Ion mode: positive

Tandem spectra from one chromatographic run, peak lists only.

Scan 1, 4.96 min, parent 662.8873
89.0592:169 191.1097:152 227.1314:284 397.2181:193 583.3186:150 659.3865:233 659.9097:154 660.3849:265 661.3815:607 662.8885:999

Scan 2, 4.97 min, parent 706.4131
133.0846:132 177.1106:120 199.1327:132 215.1262:128 216.1327:115 277.2177:109 703.4137:273 704.3896:137 704.4399:206 706.4073:999

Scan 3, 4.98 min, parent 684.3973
133.0857:158 149.1285:132 215.1277:354 227.1251:134 681.2926:114 681.3459:339 681.4333:138 682.3041:177 682.4061:130 684.4006:999

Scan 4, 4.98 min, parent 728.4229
133.0851:73 215.1247:124 227.1267:60 239.1622:111 709.4000:59 725.3682:107 725.4172:84 725.9428:96 726.4366:128 728.4235:999

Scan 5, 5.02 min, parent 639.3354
123.0795:93 125.0978:127 153.0914:101 215.1373:137 303.1798:93 636.3372:93 636.3893:196 637.3276:342 637.3976:142 639.3376:999

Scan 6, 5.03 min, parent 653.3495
187.1297:75 215.1296:136 227.1279:119 233.1253:76 251.0789:71 617.4086:72 650.3524:66 651.3689:261 651.4435:78 653.3516:999

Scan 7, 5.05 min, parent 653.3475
81.0685:144 125.0954:94 216.1295:97 227.1306:225 265.1423:111 335.1827:116 337.2400:168 651.3415:217 651.3847:183 653.3523:999

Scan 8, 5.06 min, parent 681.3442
125.0944:88 184.0724:82 227.1246:95 493.2342:77 665.3657:83 678.3907:290 678.8934:142 679.3958:247 679.4478:226 681.3448:999

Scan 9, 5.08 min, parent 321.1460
125.1004:159 133.0703:116 135.1144:136 171.0991:136 189.0461:133 209.0479:281 227.0608:508 245.0687:999 263.0787:324 321.1457:332

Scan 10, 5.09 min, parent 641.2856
215.1243:268 227.1263:256 335.2148:203 383.2072:158 453.1785:373 637.4045:130 638.3360:216 638.4004:142 639.3611:456 641.2855:999

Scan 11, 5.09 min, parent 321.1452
91.0525:267 125.0972:476 133.0654:208 176.0819:566 189.1089:230 227.0596:246 245.0683:999 259.1651:294 263.0792:689 308.1400:219

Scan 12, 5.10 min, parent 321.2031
125.0995:98 133.0661:98 151.0757:151 161.0584:155 177.0882:86 227.0528:94 245.0673:108 263.0863:98 319.1860:112 321.2038:999

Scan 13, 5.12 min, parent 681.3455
133.0869:40 171.0999:45 397.2263:49 493.2436:63 678.3990:149 678.8862:57 679.3408:113 679.3995:177 679.4598:366 681.3481:999

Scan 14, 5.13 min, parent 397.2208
79.0550:57 231.0484:54 233.1917:69 247.1431:59 342.1300:60 349.7036:55 352.2050:65 379.3100:54 379.6592:59 397.2184:999

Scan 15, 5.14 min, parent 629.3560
133.0835:271 369.2322:526 387.2399:379 441.2487:421 469.2463:653 611.3452:999 612.3449:376 625.8537:266 626.3340:891 627.3440:966

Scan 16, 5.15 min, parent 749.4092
89.0602:86 123.0390:71 133.0836:75 745.4448:135 746.4647:98 746.8812:79 746.9225:115 747.4280:267 747.4756:110 749.4140:999

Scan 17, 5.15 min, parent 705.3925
89.0596:156 133.0873:151 215.1260:191 397.2198:117 701.3964:103 702.4121:312 702.8761:162 703.4308:309 703.8702:105 705.3859:999

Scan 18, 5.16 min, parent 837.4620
211.0910:74 215.1229:85 227.1273:65 816.5188:57 833.4500:78 833.4916:177 834.4867:158 835.4901:207 835.9361:60 837.4603:999

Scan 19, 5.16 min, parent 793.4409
215.1247:129 321.2357:90 355.2130:95 557.3035:90 695.3965:98 790.3846:118 790.4575:206 791.4040:100 791.4681:207 793.4377:999

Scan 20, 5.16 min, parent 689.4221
149.0931:169 199.1254:245 215.1268:312 483.3065:262 685.8878:172 686.3885:453 686.8956:208 687.3674:523 687.4194:999 687.8574:172

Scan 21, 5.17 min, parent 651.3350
81.0717:151 145.0846:158 177.1124:274 461.2174:197 463.2267:148 559.3921:174 648.4098:332 648.8416:203 649.3665:977 651.3379:999

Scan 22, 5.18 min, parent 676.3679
121.0762:283 147.1149:354 184.0712:248 215.1285:889 397.2301:260 673.3628:712 673.4105:476 673.8587:338 674.3820:574 676.3663:999

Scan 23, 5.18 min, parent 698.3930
199.1306:309 215.1258:867 227.1297:413 259.1571:245 387.2422:313 681.4341:385 695.3597:389 695.8833:321 696.3764:598 698.3955:999

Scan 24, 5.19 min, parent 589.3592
227.1273:537 241.1433:451 245.1375:385 383.2453:511 387.2347:999 401.2536:996 553.3331:677 571.3531:919 572.3520:571 587.3436:785

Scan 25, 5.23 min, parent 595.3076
199.1304:78 215.1277:91 407.2138:107 437.2160:63 579.3499:72 592.3104:107 592.3656:206 592.8655:61 593.3312:275 595.3093:999

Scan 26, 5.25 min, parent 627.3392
227.1275:382 383.2081:222 453.2474:330 609.3245:601 624.0349:999 624.8577:228 625.0436:258 625.3259:707 625.3807:454 627.3441:576

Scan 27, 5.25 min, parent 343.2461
93.0661:685 95.0859:614 125.0967:699 127.1118:999 143.1079:571 161.0992:514 197.1129:614 245.0701:571 256.2530:457 285.1778:685

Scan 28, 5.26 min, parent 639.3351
97.0994:57 199.1348:59 211.0912:62 381.2567:53 451.2330:211 623.3274:56 636.3804:103 637.3481:136 637.3893:144 639.3374:999

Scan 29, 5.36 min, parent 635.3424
199.1332:78 215.1258:73 249.1053:116 475.2299:160 521.2815:76 632.3758:297 632.8626:136 633.2846:76 633.3618:654 635.3382:999

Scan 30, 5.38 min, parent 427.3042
89.0599:135 126.0435:98 135.1178:157 193.1126:101 283.1657:105 347.1685:101 359.3013:117 409.3167:105 425.2862:317 427.3056:999

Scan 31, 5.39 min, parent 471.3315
111.0807:39 181.1201:25 285.1881:46 299.2008:29 315.1623:33 435.3311:38 453.3401:76 469.2557:38 469.3143:99 471.3289:999

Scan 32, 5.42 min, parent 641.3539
125.0942:341 227.1291:999 397.2227:592 398.2302:268 415.2308:277 453.2433:571 623.3477:513 638.3484:306 639.3708:364 641.3541:270

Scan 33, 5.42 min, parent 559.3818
121.1009:19 133.0837:29 171.1003:21 297.1270:20 399.2385:27 503.3286:28 543.2883:23 557.3110:46 557.3561:50 559.3791:999

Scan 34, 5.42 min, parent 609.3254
211.0925:43 421.2234:119 422.2266:43 437.2069:71 451.2204:44 606.4042:37 606.8553:45 607.3473:104 607.3934:66 609.3258:999

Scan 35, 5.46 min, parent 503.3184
89.0611:68 121.0458:44 163.1119:44 265.1953:72 313.2076:49 373.2084:50 441.3352:86 501.2974:127 501.3221:115 503.3194:999

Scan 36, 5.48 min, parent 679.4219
160.1197:75 215.1301:155 365.2285:83 675.8868:76 676.3979:106 676.4371:84 677.3772:230 677.4090:275 677.9058:85 679.4222:999

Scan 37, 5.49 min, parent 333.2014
85.0887:58 193.1370:57 201.0442:65 227.1043:58 315.1933:85 331.0209:63 331.1897:102 331.2202:50 331.3422:92 333.2037:999

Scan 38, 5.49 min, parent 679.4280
165.0932:91 184.0699:114 215.1279:146 354.2401:100 676.3385:91 676.3833:155 676.8865:192 677.4006:414 677.8975:150 679.4222:999

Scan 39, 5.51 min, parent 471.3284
119.0868:29 123.0739:31 125.0970:36 144.1037:34 184.0733:36 191.1465:39 321.2472:38 453.3301:39 469.3052:227 471.3300:999

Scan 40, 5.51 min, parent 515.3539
133.1012:36 184.0705:38 185.1252:21 205.0953:25 319.1831:19 355.1874:26 501.3184:20 512.3382:21 513.3387:208 515.3549:999

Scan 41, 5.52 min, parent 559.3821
261.2306:24 317.2015:20 323.2737:20 478.5704:22 541.3276:20 556.3499:54 556.7799:23 557.3141:81 557.3607:196 559.3830:999

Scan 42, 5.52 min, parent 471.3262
91.0569:88 93.0677:121 147.1151:93 167.1439:123 385.1477:93 468.3071:119 468.5163:108 469.2236:91 469.3181:289 471.3288:999

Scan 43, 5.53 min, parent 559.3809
227.1291:29 245.1382:20 261.2197:25 275.2049:19 279.2293:21 539.3525:20 542.3438:20 556.3505:59 557.3625:180 559.3806:999

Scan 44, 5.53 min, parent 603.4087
175.1044:28 223.1254:24 227.1304:25 287.1486:25 321.2537:33 414.2631:30 600.3274:26 600.3792:57 601.3935:215 603.4081:999

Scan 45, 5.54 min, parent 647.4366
149.0944:39 247.0842:36 275.1963:38 475.2189:38 609.4089:49 627.4105:55 644.4169:104 645.3062:49 645.4088:204 647.4353:999

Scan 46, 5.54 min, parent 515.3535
127.1132:78 141.0944:75 184.0714:81 341.2117:78 357.1875:147 379.2884:60 506.7689:59 513.3414:552 513.8053:62 515.3581:999

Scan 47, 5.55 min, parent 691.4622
189.1068:143 215.1137:164 227.1425:129 319.2342:141 383.2041:122 688.4308:288 688.8726:129 689.4077:559 689.4349:611 691.4617:999

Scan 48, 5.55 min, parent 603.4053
259.1544:89 291.2044:136 305.2450:115 321.2417:87 445.2378:115 583.3435:89 600.3304:138 600.3629:158 601.3793:571 603.4088:999

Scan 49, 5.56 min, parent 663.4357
133.0842:343 171.1011:240 215.1243:543 227.1147:225 293.2103:225 347.2160:245 386.2074:260 642.3455:235 660.3976:313 661.3999:999

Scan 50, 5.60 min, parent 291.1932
95.0852:82 99.0414:82 165.0895:87 179.1508:72 191.1401:70 193.1245:145 241.0749:65 264.2023:94 271.1866:77 291.1908:999

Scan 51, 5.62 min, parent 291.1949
109.0999:75 135.0772:58 149.1354:58 151.1175:71 153.0885:95 165.0899:87 166.0933:64 218.9876:60 283.1539:60 291.1924:999

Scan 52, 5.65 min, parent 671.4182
177.0976:331 179.1072:301 201.1217:352 457.2578:387 465.2958:357 668.3889:999 668.8725:398 669.3840:927 669.4153:938 669.8810:540

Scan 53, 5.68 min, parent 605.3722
177.1217:82 307.2630:124 413.2172:85 425.3381:99 602.3711:215 602.8600:121 603.3508:466 603.4091:342 603.8585:235 605.3685:999

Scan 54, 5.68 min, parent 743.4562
125.0976:251 171.1054:278 227.1268:826 227.1983:287 293.2057:255 415.2374:327 483.3703:300 740.4399:271 741.4281:999 741.9396:571

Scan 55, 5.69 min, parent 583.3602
109.1007:116 133.0893:69 177.1096:119 263.2337:120 307.2659:162 580.3491:413 580.8433:174 581.3521:555 581.8495:159 583.3542:999

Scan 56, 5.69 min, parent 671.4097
133.0870:142 163.1125:128 307.2685:165 485.3243:114 668.3931:223 668.8860:192 669.3880:357 669.4711:113 669.8923:232 671.4050:999

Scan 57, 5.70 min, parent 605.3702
89.0616:78 107.0846:72 307.2641:276 308.2719:99 585.8726:155 602.3630:132 602.8583:203 603.3485:277 603.3824:328 605.3720:999

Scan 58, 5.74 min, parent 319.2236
117.0714:113 155.0806:117 189.1182:113 236.1356:117 273.2325:153 274.9012:100 297.1727:107 301.2124:146 313.2378:107 319.2262:999

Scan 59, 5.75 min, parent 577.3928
109.1021:71 133.0886:78 263.2361:104 307.2603:360 308.2684:68 321.2497:66 495.3823:92 575.2874:104 575.3405:173 577.3916:999

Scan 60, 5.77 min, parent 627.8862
307.2581:182 607.3851:131 624.0309:122 624.3785:151 624.8722:209 625.3155:172 625.3784:384 625.8667:340 626.3596:184 627.8835:999
